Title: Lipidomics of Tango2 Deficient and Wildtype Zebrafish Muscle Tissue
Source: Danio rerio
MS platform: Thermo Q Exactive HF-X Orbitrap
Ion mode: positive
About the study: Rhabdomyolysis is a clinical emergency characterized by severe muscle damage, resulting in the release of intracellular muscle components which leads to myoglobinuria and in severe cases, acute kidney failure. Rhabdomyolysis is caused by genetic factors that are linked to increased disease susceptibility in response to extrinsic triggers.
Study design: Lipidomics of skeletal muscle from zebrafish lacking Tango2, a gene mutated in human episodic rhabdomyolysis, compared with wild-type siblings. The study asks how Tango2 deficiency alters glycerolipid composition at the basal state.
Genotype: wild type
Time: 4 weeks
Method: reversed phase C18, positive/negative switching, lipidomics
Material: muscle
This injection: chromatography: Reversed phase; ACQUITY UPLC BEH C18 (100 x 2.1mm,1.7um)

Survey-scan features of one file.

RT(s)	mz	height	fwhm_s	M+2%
704	646.549	8.1e6	8	-
704	281.295	6.9e6	9	-
704	431.134	5.9e6	146	-
704	836.655	5.0e6	35	-
704	623.503	4.8e6	6	-
704	250.253	4.8e6	6	-
704	389.306	4.0e6	12	-
704	278.284	3.9e6	12	-
704	767.661	3.6e6	5	-
704	379.284	3.2e6	5	-
705	780.591	4.4e7	8	-
705	824.614	2.5e7	8	14
705	568.567	1.1e7	7	-
705	309.327	6.4e6	9	-
705	783.637	6.2e6	6	-
705	240.232	6.2e6	97	-
705	718.571	5.2e6	22	-
705	977.684	4.4e6	5	-
705	760.646	3.0e6	8	-
705	1044.744	3.0e6	5	-
705	850.628	2.8e6	13	-
705	1498.413	2.8e6	41	-
705	835.655	2.7e6	9	-
706	813.686	3.7e7	8	14
706	1022.749	1.5e7	7	-
706	831.632	1.2e7	5	-
706	821.652	1.2e7	12	-
706	1006.727	1.2e7	7	24
706	550.557	6.8e6	7	-
706	565.426	6.1e6	7	-
706	742.575	5.1e6	17	-
706	938.661	4.8e6	5	-
706	483.368	3.4e6	16	-
706	873.699	3.0e6	17	-
706	848.617	3.0e6	10	-
706	697.577	2.9e6	14	-
707	854.664	4.6e7	9	11
707	805.680	4.0e7	7	14
707	889.719	1.3e7	7	-
707	612.593	1.2e7	7	24
